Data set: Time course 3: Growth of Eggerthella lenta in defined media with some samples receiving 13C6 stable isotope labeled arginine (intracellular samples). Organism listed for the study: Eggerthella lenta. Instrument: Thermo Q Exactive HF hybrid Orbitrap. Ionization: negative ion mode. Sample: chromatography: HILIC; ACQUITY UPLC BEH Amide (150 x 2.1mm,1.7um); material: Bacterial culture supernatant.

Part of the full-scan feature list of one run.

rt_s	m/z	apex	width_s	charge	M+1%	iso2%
214	121.905	1.0e4	12	-	-	-
214	206.155	9.9e3	17	-	-	-
214	184.915	9.9e3	10	-	-	-
214	201.983	9.5e3	15	-	-	-
214	250.920	9.1e3	15	-	-	-
214	214.936	9.1e3	12	-	-	-
214	251.059	8.2e3	6	-	-	-
214	305.861	7.9e3	6	-	-	-
215	187.889	1.1e4	33	-	-	-
215	116.952	1.0e4	13	-	-	-
215	179.841	8.4e3	11	-	-	-
217	214.939	1.1e4	53	-	-	-
217	213.073	8.9e3	8	-	-	-
217	135.971	8.7e3	19	-	-	-
217	143.952	8.0e3	6	-	-	-
217	135.011	7.9e4	35	-	-	-
217	196.853	1.9e4	68	-	-	-
217	171.832	1.5e4	45	-	-	-
217	156.030	9.9e3	14	-	-	-
217	116.906	9.8e3	33	-	-	-
217	235.860	9.5e3	64	-	-	-
217	101.952	8.0e3	8	-	-	-
218	284.838	3.5e4	83	-	-	-
218	112.964	3.1e4	15	-	-	-
218	115.898	1.5e4	34	-	-	-
218	100.953	1.5e4	11	-	-	-
218	304.862	9.9e3	44	-	-	-
218	319.889	7.3e3	7	-	-	-
218	219.863	7.3e3	11	-	-	-
219	340.855	9.2e3	8	-	-	-
219	143.035	7.5e3	9	-	-	-
220	146.941	1.5e4	7	-	-	-
220	297.827	1.0e4	31	-	-	-
220	235.995	9.3e3	33	-	-	-
220	116.931	8.3e3	23	-	-	-
220	370.840	7.4e3	17	-	-	-
220	256.822	2.4e4	64	-	-	-
220	98.956	8.1e3	9	-	-	-
221	224.827	2.7e4	102	-	-	-
221	212.937	1.2e4	42	-	-	-
221	215.876	1.2e4	13	-	-	-
221	242.900	1.1e4	6	-	-	-
221	263.920	1.1e4	27	-	-	-
221	239.852	8.5e3	8	-	-	-
221	177.913	8.5e3	11	-	-	-
222	140.986	5.6e4	14	-	-	-
222	201.906	1.4e4	89	-	-	-
222	132.923	9.5e3	17	-	-	-
222	216.854	9.2e3	19	-	-	-
222	379.866	9.2e3	50	-	-	-
222	112.040	7.4e3	12	-	-	-
222	182.871	7.3e3	5	-	-	-
223	184.938	9.1e3	9	-	-	-
223	117.021	8.9e3	7	-	-	-
223	112.989	2.7e4	14	-	-	-
223	83.025	9.9e3	13	-	-	-
223	143.952	8.9e3	12	-	-	-
224	116.996	1.1e4	28	-	-	-
224	260.816	8.8e3	8	-	-	-
224	185.007	7.5e3	8	-	-	-
224	266.851	7.4e3	8	-	-	-
225	226.824	9.8e3	18	-	-	-
225	199.942	9.5e3	8	-	-	-
225	189.853	7.9e3	29	-	-	-
226	216.944	2.7e4	10	-	-	-
226	201.997	9.2e3	8	-	-	-
226	210.060	8.4e3	10	-	-	-
226	150.916	7.4e3	8	-	-	-
226	117.043	1.3e4	8	-	-	-
226	101.941	8.7e3	15	-	-	-
226	367.859	8.0e3	6	-	-	-
227	146.972	1.4e4	18	-	-	-
228	140.986	5.5e4	12	-	-	-
228	199.805	2.8e4	56	-	-	-
228	206.916	1.6e4	8	-	-	-
229	229.901	2.2e4	29	-	-	-
229	359.878	1.2e4	63	-	-	-
229	391.872	1.1e4	51	-	-	-
229	181.838	7.2e3	11	-	-	-
229	158.939	7.1e3	8	-	-	-
229	104.928	7.1e3	15	-	-	-
229	251.059	9.3e3	16	-	-	-
230	90.988	5.0e4	6	-	-	-
230	61.979	3.6e4	8	-	-	-
230	112.964	2.8e4	8	-	-	-
230	231.867	1.4e4	9	-	-	-
230	100.953	1.4e4	4	-	-	-
230	184.938	9.4e3	6	-	-	-
230	241.892	7.7e3	20	-	-	-
231	177.903	3.3e4	73	-	-	-
231	306.859	1.0e4	26	-	-	-
231	250.920	8.0e3	5	-	-	-
231	162.982	7.5e3	8	-	-	-
232	316.910	2.9e4	97	-	-	-
232	288.913	1.0e4	39	-	-	-
233	91.000	1.4e4	14	-	-	-
233	234.856	1.1e4	5	-	-	-
233	384.846	7.5e3	7	-	-	-
233	315.834	7.8e4	82	1	15	71
233	236.929	3.1e4	18	-	-	-
233	223.908	2.6e4	27	-	-	-
233	223.872	1.8e4	10	-	-	-
233	200.859	1.5e4	8	-	-	-
233	156.030	1.4e4	6	-	-	-
233	301.863	1.4e4	27	-	-	-
233	365.850	1.2e4	46	-	-	-
233	210.060	1.0e4	9	-	-	-
233	362.780	1.0e4	20	-	-	-
233	198.851	9.7e3	24	-	-	-
233	122.976	9.5e3	38	-	-	-
233	213.074	8.7e3	8	-	-	-
233	127.015	7.7e3	5	-	-	-
233	99.045	7.6e3	13	-	-	-
233	142.944	7.3e3	6	-	-	-
233	187.929	7.2e3	7	-	-	-
234	116.025	3.5e4	249	-	-	-
234	112.988	3.0e4	5	-	-	-
234	194.906	2.8e4	62	-	-	-
234	169.834	2.8e4	47	-	-	-
234	153.869	2.1e4	53	-	-	-
234	118.927	1.8e4	69	-	-	-
234	146.972	1.7e4	9	-	-	-
234	298.943	1.7e4	25	-	-	-
234	194.082	1.6e4	38	-	-	-
234	147.927	1.4e4	40	-	-	-
234	121.944	1.0e4	51	-	-	-
234	223.840	1.0e4	68	-	-	-
234	286.835	1.0e4	15	-	-	-
234	242.900	9.3e3	8	-	-	-
234	330.808	9.2e3	21	-	-	-
234	212.979	7.8e3	23	-	-	-
234	186.906	7.8e3	15	-	-	-
234	289.885	7.7e3	14	-	-	-
234	309.047	7.6e3	10	-	-	-
234	184.915	7.2e3	11	-	-	-
235	213.880	3.2e4	21	-	-	-
235	113.009	2.3e4	9	-	-	-
235	258.819	2.1e4	62	-	-	-
235	121.905	9.1e3	11	-	-	-
235	195.895	8.4e3	9	-	-	-
235	340.855	7.8e3	9	-	-	-
235	116.013	7.8e3	8	-	-	-
236	294.180	1.1e4	75	-	-	-
236	164.898	9.9e3	22	-	-	-
236	178.051	8.9e3	18	-	-	-
237	90.988	4.5e4	7	-	-	-
239	91.020	4.7e4	15	-	-	-
239	261.893	4.4e4	92	-	-	-
239	171.947	3.1e4	21	-	-	-
239	167.837	2.7e4	46	-	-	-
239	194.856	2.6e4	61	-	-	-
239	261.813	1.7e4	38	-	-	-
239	215.876	1.5e4	20	-	-	-
239	115.944	1.5e4	26	-	-	-
239	339.200	1.3e4	24	-	-	-
239	212.063	1.2e4	14	-	-	-
239	188.949	1.1e4	63	-	-	-
239	184.890	1.1e4	54	-	-	-
239	189.940	1.1e4	27	-	-	-
239	378.811	7.8e3	5	-	-	-
239	226.824	7.7e3	21	-	-	-
239	404.847	7.3e3	5	-	-	-
240	134.895	5.6e4	96	-	-	-
240	325.185	3.3e4	20	-	-	-
240	299.866	2.7e4	64	-	-	-
240	212.133	2.2e4	7	-	-	-
240	190.978	2.0e4	19	-	-	-
240	231.871	1.9e4	32	-	-	-
240	231.997	1.7e4	7	-	-	-
240	102.957	1.5e4	72	-	-	-
240	182.989	1.5e4	83	-	-	-
240	168.990	1.1e4	53	-	-	-
240	239.852	9.7e3	41	-	-	-
240	335.862	8.9e3	10	-	-	-
241	165.895	2.9e4	84	-	-	-
241	192.900	1.6e4	18	-	-	-
241	206.155	1.1e4	11	-	-	-
241	289.886	9.2e3	17	-	-	-
241	146.927	8.9e3	30	-	-	-
241	235.991	8.6e3	14	-	-	-
241	116.058	8.2e3	12	-	-	-
241	182.871	7.3e3	9	-	-	-
241	69.006	7.1e3	5	-	-	-
242	219.863	8.5e3	13	-	-	-
242	181.838	7.1e3	12	-	-	-
243	195.811	5.5e4	61	-	-	-
243	333.839	2.9e4	14	-	-	-
243	311.169	2.7e4	13	-	-	-
243	300.920	1.5e4	21	-	-	-
243	180.973	1.3e4	14	-	-	-
243	249.849	9.9e3	8	-	-	-
243	235.859	9.1e3	22	-	-	-
243	110.025	8.7e3	14	-	-	-
243	296.892	8.6e3	11	-	-	-
243	347.873	7.6e3	5	-	-	-
243	197.808	6.5e4	65	-	-	-
243	140.986	4.6e4	14	-	-	-
243	61.998	3.0e4	10	-	-	-
243	253.827	2.2e4	48	-	-	-
243	335.836	1.9e4	16	-	-	-
243	190.883	1.3e4	10	-	-	-
243	155.866	1.3e4	18	-	-	-
243	212.911	1.1e4	42	-	-	-
243	179.841	1.0e4	16	-	-	-
243	127.015	8.6e3	3	-	-	-
244	197.963	5.3e4	29	-	-	-
244	498.785	1.7e4	23	-	-	-
244	357.881	1.5e4	65	-	-	-
244	231.866	1.4e4	24	-	-	-
244	240.856	1.2e4	28	-	-	-
244	297.153	9.3e3	12	-	-	-
244	309.047	8.7e3	9	-	-	-
245	100.953	1.4e4	8	-	-	-
245	226.979	1.3e4	8	-	-	-
245	297.925	1.0e4	8	-	-	-
245	301.826	8.9e3	5	-	-	-
245	113.007	4.4e4	14	-	-	-
245	118.924	1.8e4	53	-	-	-
245	241.914	1.6e4	15	-	-	-
245	220.873	1.1e4	19	-	-	-
245	148.970	8.6e3	8	-	-	-
245	118.005	8.1e3	5	-	-	-
245	260.816	8.1e3	18	-	-	-
246	212.129	1.6e4	9	-	-	-
246	305.216	1.6e4	13	-	-	-
246	231.994	1.3e4	10	-	-	-
246	143.952	8.9e3	7	-	-	-
246	116.952	8.3e3	39	-	-	-
248	486.768	1.0e4	8	-	-	-
248	356.172	9.8e3	36	-	-	-
248	210.884	8.7e3	4	-	-	-
248	377.034	8.4e3	14	-	-	-
248	245.902	7.4e3	7	-	-	-
249	263.890	3.6e4	101	-	-	-
249	269.845	1.4e4	136	-	-	-
249	353.896	9.6e3	24	-	-	-
249	323.901	9.5e3	8	-	-	-
249	212.937	8.1e3	8	-	-	-
249	407.827	7.8e3	5	-	-	-
250	112.964	4.0e4	13	-	-	-
250	297.869	2.9e4	59	-	-	-
250	100.961	2.8e4	24	-	-	-
250	291.200	2.2e4	16	-	-	-
250	112.991	2.0e4	17	-	-	-
250	187.098	1.5e4	30	-	-	-
250	304.862	9.4e3	19	-	-	-
250	264.889	8.9e3	11	-	-	-
250	216.854	7.1e3	9	-	-	-
251	277.184	2.3e4	11	-	-	-
251	265.886	8.2e3	50	-	-	-
251	162.983	7.7e3	15	-	-	-
251	215.010	7.4e3	18	-	-	-
252	270.943	1.1e4	24	-	-	-
252	355.821	9.5e3	27	-	-	-
252	219.863	8.7e3	5	-	-	-
252	251.060	1.3e4	21	-	-	-
252	159.066	1.1e4	13	-	-	-
252	112.040	9.4e3	6	-	-	-
252	213.073	8.8e3	16	-	-	-
252	116.058	7.8e3	6	-	-	-
253	91.019	5.0e4	8	-	-	-
253	146.971	1.7e4	14	-	-	-
253	118.005	9.0e3	20	-	-	-
253	115.004	7.7e3	8	-	-	-
254	128.062	8.2e3	38	-	-	-
254	390.838	7.3e3	7	-	-	-
255	303.914	9.2e3	4	-	-	-
255	193.070	8.5e3	16	-	-	-
255	150.916	7.2e3	8	-	-	-
255	212.016	1.7e4	4	-	-	-
255	214.820	1.6e4	10	-	-	-
255	187.908	1.2e4	15	-	-	-
255	102.934	1.1e4	28	-	-	-
255	350.869	9.3e3	22	-	-	-
255	249.849	8.0e3	5	-	-	-
255	176.039	7.4e3	5	-	-	-
256	249.892	7.8e3	7	-	-	-
257	112.988	3.5e4	10	-	-	-
257	237.931	1.7e4	51	-	-	-
257	294.179	1.4e4	9	-	-	-
257	165.001	1.2e4	61	-	-	-
257	206.155	1.1e4	6	-	-	-
257	234.856	9.9e3	9	-	-	-
257	163.908	8.6e3	18	-	-	-
257	93.046	8.1e3	7	-	-	-
257	143.952	8.0e3	3	-	-	-
257	116.931	7.9e3	7	-	-	-
258	190.879	2.8e4	15	-	-	-
258	165.019	2.0e4	21	-	-	-
258	146.905	2.0e4	15	-	-	-
258	469.782	1.6e4	83	-	-	-
258	212.063	1.1e4	9	-	-	-
258	138.988	1.0e4	10	-	-	-
258	139.873	9.7e3	12	-	-	-
258	189.810	9.5e3	28	-	-	-
258	110.025	8.6e3	6	-	-	-
258	223.900	8.1e3	8	-	-	-
258	90.028	7.2e3	5	-	-	-
258	113.009	2.6e4	7	-	-	-
258	190.979	2.1e4	6	-	-	-
259	187.910	1.3e4	10	-	-	-
259	101.024	1.2e4	146	-	-	-
259	114.020	1.2e4	35	-	-	-
259	241.970	1.1e4	11	-	-	-
259	306.859	1.0e4	18	-	-	-
259	235.994	1.0e4	19	-	-	-
259	128.009	9.0e3	66	-	-	-
259	372.808	8.8e3	7	-	-	-
259	116.013	7.3e3	11	-	-	-
259	277.907	7.1e3	11	-	-	-
260	352.881	1.6e4	87	-	-	-
260	385.874	1.4e4	29	-	-	-
260	369.843	8.7e3	4	-	-	-
260	323.901	8.3e3	14	-	-	-
260	336.891	7.4e3	8	-	-	-
261	214.823	2.3e4	9	-	-	-
261	241.831	1.4e4	10	-	-	-
261	235.860	1.1e4	36	-	-	-
261	83.025	9.0e3	15	-	-	-
261	190.939	1.6e4	10	-	-	-
261	187.813	1.5e4	21	-	-	-
261	186.114	1.1e4	30	-	-	-
261	165.929	9.1e3	11	-	-	-
261	326.847	7.6e3	6	-	-	-
262	135.011	6.0e4	12	-	-	-
262	294.897	2.0e4	39	-	-	-
262	220.873	1.3e4	51	-	-	-
262	112.990	1.3e4	10	-	-	-
262	231.995	1.3e4	20	-	-	-
263	118.926	1.6e4	5	-	-	-
263	187.908	1.4e4	8	-	-	-
263	372.840	1.1e4	15	-	-	-
263	210.884	1.0e4	21	-	-	-
263	119.025	8.9e3	7	-	-	-
263	309.047	8.5e3	12	-	-	-
264	140.986	5.2e4	19	-	-	-
264	214.825	1.9e4	8	-	-	-
264	365.849	1.2e4	25	-	-	-
264	165.075	7.6e3	4	-	-	-
265	241.966	1.5e4	12	-	-	-
266	314.818	1.2e4	53	-	-	-
267	214.819	1.8e4	7	-	-	-
267	378.811	1.2e4	17	-	-	-
267	277.185	1.1e4	17	-	-	-
267	234.856	8.6e3	5	-	-	-
267	215.010	8.4e3	11	-	-	-
267	118.926	1.3e4	14	-	-	-
267	367.858	7.5e3	5	-	-	-
268	146.971	2.2e4	9	-	-	-
268	122.976	8.4e3	7	-	-	-
269	91.007	2.5e4	33	-	-	-
269	214.941	2.0e4	5	-	-	-
269	212.134	1.6e4	7	-	-	-
269	146.945	1.3e4	22	-	-	-
269	405.832	1.1e4	13	-	-	-
269	357.881	1.0e4	5	-	-	-
269	173.082	8.8e3	8	-	-	-
270	91.020	4.6e4	9	-	-	-
270	113.008	2.4e4	4	-	-	-
270	343.894	1.1e4	34	-	-	-
270	143.054	1.3e4	17	-	-	-
270	359.878	8.0e3	7	-	-	-
271	214.868	1.6e4	8	-	-	-
271	249.892	1.1e4	23	-	-	-
271	165.929	1.0e4	5	-	-	-
272	241.831	2.1e4	12	-	-	-
272	196.922	1.3e4	86	-	-	-
272	236.901	1.2e4	22	-	-	-
272	214.081	9.8e3	7	-	-	-
272	256.822	8.6e3	10	-	-	-
272	180.973	7.8e3	10	-	-	-
273	137.905	7.9e3	14	-	-	-
273	235.991	7.6e3	4	-	-	-
273	90.988	5.3e4	11	-	-	-
273	112.963	2.9e4	23	-	-	-
273	214.822	2.8e4	8	-	-	-
273	146.905	2.3e4	31	-	-	-
273	171.066	1.8e4	8	-	-	-
273	115.004	7.6e3	4	-	-	-
273	119.017	7.3e3	4	-	-	-
274	61.979	4.9e4	10	-	-	-
274	190.918	1.7e4	17	-	-	-
274	184.915	1.6e4	31	-	-	-
274	246.895	1.2e4	17	-	-	-
274	150.934	1.0e4	28	-	-	-
274	74.025	7.6e3	9	-	-	-
276	164.035	1.3e4	148	-	-	-
276	120.899	7.1e3	4	-	-	-
276	122.894	7.9e4	80	-	-	-
276	183.898	2.7e4	60	-	-	-
276	355.850	2.1e4	18	-	-	-
276	273.884	1.2e4	43	-	-	-
276	218.882	1.1e4	9	-	-	-
276	425.814	9.6e3	19	-	-	-
276	60.976	8.7e3	16	-	-	-
277	242.900	3.4e4	42	-	-	-
277	222.914	2.8e4	58	-	-	-
277	146.971	2.0e4	11	-	-	-
277	95.025	9.8e3	47	-	-	-
277	223.873	8.8e3	7	-	-	-
